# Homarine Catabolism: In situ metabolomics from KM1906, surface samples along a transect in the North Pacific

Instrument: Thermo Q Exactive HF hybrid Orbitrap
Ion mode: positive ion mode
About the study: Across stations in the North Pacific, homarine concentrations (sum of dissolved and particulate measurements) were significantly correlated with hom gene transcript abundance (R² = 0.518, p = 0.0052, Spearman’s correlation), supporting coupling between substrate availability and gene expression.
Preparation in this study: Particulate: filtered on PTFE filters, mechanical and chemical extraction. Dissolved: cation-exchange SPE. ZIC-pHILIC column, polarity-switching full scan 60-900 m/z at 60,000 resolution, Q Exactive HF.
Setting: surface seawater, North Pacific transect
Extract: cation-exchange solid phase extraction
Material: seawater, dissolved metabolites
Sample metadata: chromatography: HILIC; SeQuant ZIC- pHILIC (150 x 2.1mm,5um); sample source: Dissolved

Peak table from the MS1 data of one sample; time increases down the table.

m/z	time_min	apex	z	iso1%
340.268	19.54	1.6e4	-	-
130.958	19.56	1.6e4	-	-
232.114	19.60	1.7e4	-	-
108.045	19.62	1.5e4	-	-
421.873	19.64	1.5e4	-	-
383.877	19.73	1.7e4	-	-
130.065	19.73	1.7e4	-	-
188.948	19.73	1.6e4	-	-
180.940	19.73	1.6e4	-	-
214.906	19.75	1.9e4	-	-
151.097	19.76	1.8e4	-	-
308.886	19.76	1.6e4	-	-
300.928	19.76	1.5e4	-	-
93.070	19.78	1.9e4	-	-
380.899	19.78	1.9e4	-	-
480.859	19.78	1.6e4	-	-
67.042	19.78	1.5e4	-	-
230.916	19.79	2.7e4	-	-
227.264	19.79	1.9e4	-	-
233.121	19.79	1.7e4	-	-
224.100	19.79	1.5e4	-	-
193.002	19.82	2.6e4	-	-
211.169	19.82	1.6e4	-	-
101.079	19.82	1.6e4	-	-
560.814	19.82	1.5e4	-	-
379.901	19.84	1.6e4	-	-
322.867	19.84	1.6e4	-	-
164.971	19.85	2.1e4	-	-
130.958	19.85	1.7e4	-	-
383.876	19.87	1.5e4	-	-
124.041	19.89	2.3e4	-	-
170.154	19.89	2.0e4	-	-
164.136	19.90	2.4e4	-	-
198.950	19.90	1.6e4	-	-
222.950	19.90	1.5e4	-	-
125.090	19.90	1.5e4	-	-
198.944	19.92	1.8e4	-	-
156.077	19.92	1.5e4	-	-
180.982	19.92	1.5e4	-	-
105.070	19.93	1.5e4	-	-
186.952	19.95	3.3e4	-	-
210.930	19.95	1.8e4	-	-
124.041	19.95	1.7e4	-	-
247.091	19.95	1.5e4	-	-
334.090	19.95	1.5e4	-	-
179.064	19.99	1.6e4	-	-
380.899	19.99	1.6e4	-	-
111.044	20.03	1.8e4	-	-
153.127	20.03	1.7e4	-	-
380.859	20.03	1.7e4	-	-
108.045	20.03	1.5e4	-	-
89.060	20.04	1.6e4	-	-
157.028	20.06	3.2e4	-	-
200.968	20.06	2.5e4	-	-
184.920	20.06	1.8e4	-	-
373.946	20.06	1.8e4	-	-
157.086	20.06	1.7e4	-	-
124.041	20.07	2.0e4	-	-
182.165	20.07	1.9e4	-	-
229.199	20.07	1.5e4	-	-
116.107	20.09	7.0e4	-	-
207.018	20.09	1.7e4	-	-
81.070	20.09	1.6e4	-	-
77.039	20.10	4.7e4	-	-
424.263	20.10	1.7e4	-	-
402.884	20.13	3.1e4	-	-
346.982	20.13	2.1e4	-	-
226.904	20.15	1.6e4	-	-
492.324	20.17	1.9e4	-	-
412.889	20.18	1.7e4	-	-
99.044	20.18	1.6e4	-	-
172.116	20.18	1.5e4	-	-
124.041	20.21	1.9e4	-	-
211.062	20.26	1.9e4	-	-
379.901	20.26	1.8e4	-	-
135.067	20.26	1.6e4	-	-
233.122	20.26	1.6e4	-	-
170.154	20.26	1.5e4	-	-
506.852	20.28	1.7e4	-	-
423.869	20.28	1.6e4	-	-
208.934	20.29	3.4e4	-	-
124.041	20.29	2.1e4	-	-
214.984	20.31	2.3e4	-	-
234.133	20.31	2.1e4	-	-
140.959	20.34	6.2e4	-	-
120.024	20.35	1.9e4	-	-
180.102	20.35	1.6e4	-	-
105.070	20.35	1.6e4	-	-
447.347	20.35	1.5e4	-	-
117.066	20.35	1.5e4	-	-
457.879	20.37	2.1e4	-	-
440.906	20.37	1.9e4	-	-
301.884	20.41	1.8e4	-	-
97.051	20.41	1.8e4	-	-
164.971	20.41	1.7e4	-	-
340.882	20.41	1.7e4	-	-
60.058	20.41	1.7e4	-	-
124.051	20.43	2.0e4	-	-
186.149	20.45	2.3e4	-	-
157.086	20.45	1.7e4	-	-
